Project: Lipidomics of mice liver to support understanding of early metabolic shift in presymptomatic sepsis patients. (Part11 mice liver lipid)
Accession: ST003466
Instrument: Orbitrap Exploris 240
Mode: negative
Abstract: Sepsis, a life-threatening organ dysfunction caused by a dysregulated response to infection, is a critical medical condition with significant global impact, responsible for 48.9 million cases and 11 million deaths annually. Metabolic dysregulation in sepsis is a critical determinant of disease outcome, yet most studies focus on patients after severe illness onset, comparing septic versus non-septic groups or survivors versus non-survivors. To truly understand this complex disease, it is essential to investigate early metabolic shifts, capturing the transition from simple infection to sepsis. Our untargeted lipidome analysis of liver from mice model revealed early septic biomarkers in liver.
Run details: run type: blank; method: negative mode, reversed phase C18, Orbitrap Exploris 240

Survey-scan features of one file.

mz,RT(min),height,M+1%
312.875,13.59,2.8e4,-
396.891,13.60,3.1e4,-
704.809,13.60,2.9e4,-
305.936,13.60,2.8e4,-
682.816,13.60,2.6e4,-
355.158,13.61,3.7e4,-
300.003,13.61,3.6e4,-
297.004,13.61,2.6e4,-
1166.259,13.62,4.1e4,-
561.229,13.62,3.4e4,-
295.043,13.62,3.3e4,-
766.782,13.62,3.2e4,-
434.872,13.62,3.1e4,-
445.239,13.62,3.0e4,-
496.833,13.62,2.6e4,-
661.840,13.63,3.5e4,-
482.869,13.63,3.0e4,-
486.882,13.63,2.8e4,-
510.820,13.63,2.5e4,-
764.781,13.64,2.9e4,-
729.826,13.64,2.7e4,-
311.934,13.65,3.0e4,-
632.809,13.65,2.6e4,-
696.861,13.65,2.5e4,-
772.797,13.66,3.1e4,-
509.882,13.66,2.8e4,-
363.941,13.66,2.5e4,-
452.863,13.68,3.9e4,-
593.853,13.68,3.8e4,-
209.834,13.68,2.9e4,-
550.857,13.68,2.6e4,-
228.846,13.68,2.5e4,-
222.886,13.68,2.4e4,-
786.772,13.70,3.6e4,-
238.871,13.70,3.0e4,-
725.813,13.70,2.8e4,-
571.497,13.70,2.6e4,-
854.761,13.71,2.9e4,-
507.875,13.71,2.5e4,-
344.884,13.72,2.8e4,-
206.994,13.73,2.5e4,-
605.845,13.73,2.5e4,-
654.811,13.74,2.6e4,-
556.807,13.74,2.5e4,-
306.859,13.74,2.5e4,-
796.800,13.75,2.6e4,-
384.861,13.75,2.5e4,-
461.116,13.76,2.6e4,-
420.899,13.77,3.3e4,-
662.828,13.77,3.2e4,-
349.944,13.77,2.8e4,-
787.784,13.77,2.6e4,-
461.159,13.77,2.5e4,-
271.921,13.77,2.5e4,-
227.967,13.78,3.7e4,-
427.859,13.80,2.5e4,-
305.917,13.81,2.6e4,-
844.801,13.82,3.2e4,-
520.839,13.82,3.1e4,-
760.770,13.82,2.6e4,-
860.778,13.82,2.5e4,-
342.051,13.84,4.6e4,-
527.870,13.84,2.9e4,-
292.870,13.84,2.7e4,-
729.827,13.85,2.6e4,-
578.801,13.86,2.7e4,-
842.795,13.87,3.1e4,-
624.795,13.87,3.0e4,-
219.950,13.87,2.7e4,-
599.528,13.88,3.4e4,-
854.764,13.88,3.2e4,-
289.938,13.90,4.1e4,-
527.447,13.92,2.9e4,-
737.594,13.93,4.4e4,-
447.910,13.93,2.9e4,-
305.216,13.93,2.8e4,-
1247.311,13.94,4.6e4,-
556.807,13.94,2.7e4,-
1251.307,13.95,3.1e4,-
844.801,13.95,2.6e4,-
444.892,13.96,3.2e4,-
672.859,13.96,2.5e4,-
690.844,13.96,2.4e4,-
219.892,13.98,4.2e4,-
442.834,13.98,3.0e4,-
220.814,13.98,2.6e4,-
309.174,13.98,2.6e4,-
239.903,13.98,2.5e4,-
201.941,13.99,2.7e4,-
834.770,14.01,3.0e4,-
583.885,14.01,2.9e4,-
722.417,14.01,2.9e4,-
467.190,14.01,2.8e4,-
229.874,14.01,2.8e4,-
389.892,14.03,2.8e4,-
233.154,14.03,2.7e4,-
484.868,14.04,2.8e4,-
710.823,14.04,2.7e4,-
219.950,14.04,2.5e4,-
386.861,14.04,2.5e4,-
296.951,14.04,2.5e4,-
720.788,14.05,2.8e4,-
627.557,14.06,4.1e4,35
216.846,14.06,2.9e4,-
238.871,14.06,2.6e4,-
218.934,14.06,2.6e4,-
581.526,14.07,4.5e4,45
796.800,14.07,3.3e4,-
677.545,14.07,2.9e4,-
772.798,14.07,2.7e4,-
654.579,14.08,4.4e4,-
786.775,14.08,3.0e4,-
705.576,14.08,2.7e4,-
650.567,14.09,3.1e4,-
854.762,14.09,2.9e4,-
592.838,14.10,3.9e4,-
638.592,14.10,2.7e4,-
456.863,14.11,3.3e4,-
766.783,14.13,3.4e4,-
661.840,14.13,3.1e4,-
380.863,14.13,2.6e4,-
334.897,14.14,2.6e4,-
760.768,14.15,2.8e4,-
461.116,14.16,3.1e4,-
502.858,14.16,3.0e4,-
374.846,14.16,2.5e4,-
842.796,14.18,2.9e4,-
725.814,14.19,2.8e4,-
622.856,14.19,2.8e4,-
1321.328,14.20,3.0e4,-
651.812,14.20,2.7e4,-
1322.328,14.21,5.7e4,86
764.779,14.21,2.7e4,-
554.869,14.21,2.5e4,-
495.244,14.22,3.0e4,-
444.892,14.22,2.5e4,-
598.516,14.23,2.6e4,-
520.839,14.28,3.4e4,-
459.884,14.28,2.7e4,-
432.864,14.28,2.7e4,-
679.368,14.29,5.5e4,57
786.775,14.29,4.3e4,-
652.801,14.30,2.9e4,-
808.765,14.30,2.7e4,-
364.938,14.30,2.4e4,-
760.769,14.31,3.1e4,-
1466.314,14.31,2.5e4,-
729.178,14.32,3.0e4,-
496.833,14.32,3.0e4,-
305.216,14.32,2.8e4,-
235.077,14.32,2.7e4,-
209.834,14.32,2.7e4,-
581.563,14.33,3.3e4,-
311.934,14.33,2.9e4,-
233.155,14.33,2.6e4,-
695.546,14.33,2.6e4,-
806.626,14.33,2.5e4,-
765.625,14.34,3.4e4,-
218.934,14.34,2.9e4,-
1398.346,14.36,3.2e4,-
288.859,14.36,2.5e4,-
626.548,14.37,4.8e4,-
264.935,14.37,3.0e4,-
246.965,14.37,2.7e4,-
614.831,14.37,2.4e4,-
610.561,14.38,2.8e4,-
355.101,14.38,2.5e4,-
691.537,14.39,4.2e4,-
550.857,14.40,3.9e4,-
292.870,14.40,3.0e4,-
588.827,14.41,5.4e4,-
308.907,14.42,2.8e4,-
737.594,14.42,2.8e4,-
828.756,14.43,2.8e4,-
502.858,14.44,2.9e4,-
374.846,14.44,2.5e4,-
1465.314,14.45,4.9e4,133
1396.349,14.45,3.6e4,106
677.545,14.45,3.1e4,-
626.795,14.45,2.8e4,-
652.800,14.45,2.5e4,-
297.047,14.45,2.5e4,-
507.876,14.47,2.8e4,-
520.849,14.47,2.6e4,-
488.886,14.48,2.5e4,-
622.535,14.49,3.5e4,-
729.827,14.49,3.1e4,-
854.764,14.50,3.0e4,-
322.904,14.52,5.1e4,-
764.849,14.52,2.8e4,-
782.831,14.52,2.5e4,-
361.890,14.53,2.6e4,-
661.841,14.55,2.9e4,-
272.959,14.55,2.8e4,-
249.905,14.56,2.6e4,-
700.797,14.56,2.5e4,-
507.294,14.58,3.0e4,-
686.832,14.59,2.5e4,-
748.402,14.61,5.2e4,-
854.830,14.61,3.0e4,-
